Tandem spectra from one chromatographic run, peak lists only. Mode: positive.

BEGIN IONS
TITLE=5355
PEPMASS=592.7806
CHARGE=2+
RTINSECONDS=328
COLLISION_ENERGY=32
84.044 328
84.081 225
86.097 461
101.071 110
102.055 122
110.072 999
129.102 246
130.050 147
147.075 141
187.108 363
201.123 165
215.103 147
583.290 169
583.776 122
584.281 119
592.786 884
751.376 138
751.707 164
END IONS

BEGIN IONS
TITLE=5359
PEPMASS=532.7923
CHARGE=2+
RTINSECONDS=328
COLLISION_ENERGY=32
84.044 591
84.081 411
86.097 795
87.055 99
88.039 153
101.071 232
102.055 119
110.072 999
111.075 106
129.102 391
185.093 98
185.166 102
201.125 436
393.661 112
431.680 113
461.183 110
480.215 197
489.201 207
END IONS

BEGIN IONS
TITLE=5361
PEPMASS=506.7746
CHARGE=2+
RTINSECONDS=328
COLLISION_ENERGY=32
86.096 344
87.055 132
88.039 122
110.071 637
129.102 224
141.102 82
183.113 83
201.123 999
229.118 167
266.161 200
343.161 90
349.206 91
392.720 101
447.243 101
486.269 90
497.771 107
498.266 90
506.775 838
END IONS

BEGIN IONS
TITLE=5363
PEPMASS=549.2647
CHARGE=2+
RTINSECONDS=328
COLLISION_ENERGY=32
110.071 300
127.087 85
142.086 98
156.077 325
169.097 54
187.108 777
215.103 273
239.151 70
335.170 87
442.217 147
442.717 51
532.272 95
549.265 999
669.332 151
784.360 144
883.429 111
884.429 43
942.452 48
END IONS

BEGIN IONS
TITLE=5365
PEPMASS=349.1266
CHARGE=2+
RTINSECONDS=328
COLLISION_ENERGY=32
84.044 84
86.096 577
168.553 206
183.558 149
197.556 69
239.074 81
247.588 222
248.080 390
253.062 82
261.584 154
262.078 201
270.590 797
271.091 162
318.620 72
327.132 999
327.633 273
510.163 66
540.173 78
END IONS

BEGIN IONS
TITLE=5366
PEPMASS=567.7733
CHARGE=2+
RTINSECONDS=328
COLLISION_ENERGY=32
84.044 145
86.096 94
102.055 87
110.071 197
125.071 63
129.102 53
140.070 56
173.092 90
474.232 120
489.241 155
530.772 237
531.273 107
545.778 999
546.280 430
563.286 118
563.536 134
563.784 84
567.775 57
END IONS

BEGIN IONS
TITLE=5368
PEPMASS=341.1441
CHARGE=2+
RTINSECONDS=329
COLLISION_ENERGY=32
84.044 784
86.096 999
101.071 332
106.026 131
113.071 233
132.102 438
141.066 299
157.061 275
197.129 180
210.087 121
243.134 186
301.116 128
309.628 139
350.143 281
378.139 253
395.166 326
478.201 272
506.197 241
END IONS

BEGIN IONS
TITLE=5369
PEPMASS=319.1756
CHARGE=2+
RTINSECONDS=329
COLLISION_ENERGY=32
84.045 184
85.029 88
86.096 201
110.071 296
113.071 123
130.050 108
141.066 112
156.079 130
232.158 117
246.155 210
246.654 89
255.160 97
269.158 99
287.169 156
296.173 484
296.675 132
310.172 151
319.176 999
END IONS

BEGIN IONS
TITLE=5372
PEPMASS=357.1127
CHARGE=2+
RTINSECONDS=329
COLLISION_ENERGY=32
84.044 428
86.096 999
101.071 195
113.071 149
132.102 172
141.066 131
176.539 164
182.539 107
197.129 152
255.574 291
269.029 146
269.570 344
291.564 152
303.602 117
312.113 222
325.597 119
334.113 168
380.065 312
END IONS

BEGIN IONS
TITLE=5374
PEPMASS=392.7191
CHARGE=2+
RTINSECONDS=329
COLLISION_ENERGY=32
74.060 267
84.081 177
86.096 362
87.055 231
88.039 408
110.071 999
120.066 298
129.102 393
141.066 223
158.093 600
186.087 337
251.150 192
266.161 293
340.690 191
349.209 141
384.206 187
392.719 678
486.270 164
END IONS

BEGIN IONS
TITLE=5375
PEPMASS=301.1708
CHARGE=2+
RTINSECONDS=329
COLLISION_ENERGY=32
60.081 199
70.065 999
79.054 588
80.057 376
85.028 604
86.031 159
93.070 125
97.065 793
98.069 437
116.071 145
132.589 143
140.078 136
181.116 167
195.113 245
242.111 281
283.051 144
292.165 128
389.219 220
END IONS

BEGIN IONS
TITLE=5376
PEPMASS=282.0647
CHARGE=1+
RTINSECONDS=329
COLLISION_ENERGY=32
84.044 999
84.081 338
85.028 717
86.097 362
105.034 497
110.071 791
112.112 315
121.028 286
151.048 395
169.059 539
192.033 404
223.060 522
225.100 270
236.020 738
253.876 301
254.034 746
266.020 256
267.996 331
END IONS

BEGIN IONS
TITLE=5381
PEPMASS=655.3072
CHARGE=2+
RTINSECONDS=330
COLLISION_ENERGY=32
110.071 999
129.102 344
141.102 83
158.092 81
183.113 83
185.165 86
186.088 82
201.124 818
229.118 147
251.151 115
266.161 127
343.158 121
414.199 100
648.692 85
649.025 198
649.352 154
718.402 109
867.490 89
END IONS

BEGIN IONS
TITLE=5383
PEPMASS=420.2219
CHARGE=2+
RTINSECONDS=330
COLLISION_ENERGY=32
72.081 232
84.044 999
84.081 174
86.096 679
101.071 449
110.071 663
129.067 262
129.102 489
132.102 376
197.128 295
223.155 395
242.149 184
243.134 294
251.150 441
281.640 256
414.234 205
452.225 212
580.284 171
END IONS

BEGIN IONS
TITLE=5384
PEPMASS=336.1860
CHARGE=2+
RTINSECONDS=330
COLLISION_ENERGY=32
107.049 82
110.072 156
119.049 144
123.044 208
147.044 150
165.055 199
281.175 117
290.181 261
290.683 72
304.178 139
304.676 73
312.675 111
313.183 638
313.685 225
327.181 117
334.237 67
336.187 999
352.247 138
END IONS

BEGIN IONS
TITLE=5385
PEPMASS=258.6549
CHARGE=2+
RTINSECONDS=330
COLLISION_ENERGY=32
56.050 264
58.065 96
84.044 999
84.081 320
86.096 524
129.102 779
132.102 64
155.082 72
185.093 63
222.124 72
229.120 78
236.641 102
240.134 386
258.655 290
260.197 101
359.192 97
371.230 155
389.238 197
END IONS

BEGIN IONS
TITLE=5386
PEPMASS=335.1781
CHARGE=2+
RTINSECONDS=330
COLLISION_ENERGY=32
86.097 83
107.049 85
110.072 220
119.050 143
123.044 250
147.044 149
165.054 198
261.059 78
280.167 111
289.174 163
303.170 161
312.175 578
312.677 200
313.183 72
326.173 107
332.222 70
335.178 999
350.234 144
END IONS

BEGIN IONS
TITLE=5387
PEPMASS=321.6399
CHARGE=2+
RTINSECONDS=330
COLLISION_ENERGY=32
69.070 92
84.045 999
86.096 701
101.071 93
113.071 179
132.102 160
141.066 154
157.061 157
185.055 91
197.129 263
210.090 79
225.123 83
243.133 107
272.087 95
282.112 77
290.124 213
338.149 80
339.131 107
END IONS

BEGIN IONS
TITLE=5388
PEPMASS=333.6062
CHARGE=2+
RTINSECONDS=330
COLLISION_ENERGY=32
84.045 770
86.097 999
99.055 714
101.071 522
139.051 437
175.532 262
190.537 210
226.053 365
239.058 298
254.064 551
254.565 315
268.060 302
268.562 308
282.600 223
290.086 235
325.093 205
377.043 303
378.052 258
END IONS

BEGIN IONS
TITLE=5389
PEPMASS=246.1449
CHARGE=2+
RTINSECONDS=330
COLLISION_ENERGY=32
70.065 187
74.060 142
84.044 605
84.081 139
85.028 856
126.055 999
129.102 267
175.119 216
183.913 777
187.097 326
199.943 199
201.922 180
203.938 128
213.960 269
217.953 400
231.969 197
240.135 134
288.203 892
END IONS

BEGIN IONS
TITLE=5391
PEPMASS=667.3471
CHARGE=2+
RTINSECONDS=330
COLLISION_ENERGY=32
102.055 98
110.072 163
129.102 822
130.051 133
147.077 158
186.124 117
210.112 109
234.109 152
619.324 207
619.822 113
625.324 155
640.330 308
640.833 147
649.336 225
649.831 111
658.341 999
658.842 524
667.349 383
END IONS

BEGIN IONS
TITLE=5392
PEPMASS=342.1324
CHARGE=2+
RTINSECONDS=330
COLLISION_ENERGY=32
84.045 656
86.096 999
87.100 122
101.071 190
113.071 112
132.103 362
141.066 184
157.062 173
197.128 244
243.136 183
301.613 190
310.623 158
319.128 133
319.648 119
395.164 109
396.162 110
424.102 153
479.201 134
END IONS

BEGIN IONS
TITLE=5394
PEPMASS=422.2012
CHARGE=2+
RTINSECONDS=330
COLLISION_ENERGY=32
70.029 150
70.065 999
72.081 70
84.045 161
86.097 152
87.055 375
88.039 157
110.072 119
129.102 86
167.046 73
185.056 265
229.155 358
255.108 70
422.202 106
581.190 79
598.222 92
614.327 178
615.253 107
END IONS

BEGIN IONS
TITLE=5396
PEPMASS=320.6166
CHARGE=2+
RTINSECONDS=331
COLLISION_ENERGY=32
56.050 236
70.065 150
81.070 170
84.045 911
84.080 210
86.096 999
101.071 205
110.071 351
113.071 790
129.103 118
132.103 118
141.066 177
156.079 132
173.093 170
188.072 245
304.153 127
338.144 179
382.135 142
END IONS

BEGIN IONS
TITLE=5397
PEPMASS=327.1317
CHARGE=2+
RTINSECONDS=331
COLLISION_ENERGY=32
60.045 108
84.044 145
86.097 609
98.984 147
110.071 120
168.553 193
183.558 138
247.586 217
248.081 354
248.583 77
261.586 90
262.078 194
270.590 764
271.091 179
327.130 999
336.101 81
510.151 80
540.165 81
END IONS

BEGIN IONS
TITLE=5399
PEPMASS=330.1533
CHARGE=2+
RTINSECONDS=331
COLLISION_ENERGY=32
60.045 119
84.045 999
86.097 723
101.072 223
113.071 123
129.066 101
132.102 313
141.066 213
157.061 144
185.055 96
197.129 143
216.099 103
227.114 77
243.134 99
272.091 95
290.124 183
298.638 81
338.141 99
END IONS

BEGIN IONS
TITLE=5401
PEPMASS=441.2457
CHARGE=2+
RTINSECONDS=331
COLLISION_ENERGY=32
84.044 115
84.081 125
86.097 400
87.056 87
88.039 132
110.072 564
129.102 158
141.102 76
183.113 91
201.124 999
218.150 114
229.118 149
266.162 130
327.193 65
355.209 105
423.163 67
432.160 103
653.375 122
END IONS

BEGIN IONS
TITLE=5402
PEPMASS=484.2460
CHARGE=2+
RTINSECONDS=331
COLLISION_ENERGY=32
70.066 264
84.044 419
84.081 617
86.096 443
101.071 341
110.072 835
113.071 268
129.102 999
130.050 247
141.066 492
147.077 288
220.109 576
235.157 369
338.147 277
356.156 249
462.256 512
462.751 320
661.348 249
END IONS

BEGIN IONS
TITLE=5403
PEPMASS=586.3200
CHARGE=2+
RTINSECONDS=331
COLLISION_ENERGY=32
84.044 52
84.081 298
102.055 67
129.102 862
130.050 102
147.076 126
186.124 152
217.082 44
234.109 122
240.134 110
257.161 44
419.226 59
490.263 105
565.298 62
583.309 92
586.320 999
589.330 64
682.378 46
END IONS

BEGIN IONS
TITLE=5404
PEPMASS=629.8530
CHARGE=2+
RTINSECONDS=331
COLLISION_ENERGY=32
129.069 128
129.102 763
130.050 104
147.077 146
186.124 162
196.145 217
197.128 151
214.155 207
217.082 60
224.138 78
234.109 184
240.135 148
419.225 90
548.273 79
620.851 340
621.344 550
621.839 178
629.855 999
END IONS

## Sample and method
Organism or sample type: Homo sapiens
Mass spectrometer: Thermo Q Exactive HF-X Orbitrap
This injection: material: seminal plasma; clinical group: low semen quality; birth outcome: Not-live birth; seminal quality: LSQ; chromatography: Reversed phase; Acquity UPLC HSS T3 C18 (100 x 2.1mm, 1.8um)
Title: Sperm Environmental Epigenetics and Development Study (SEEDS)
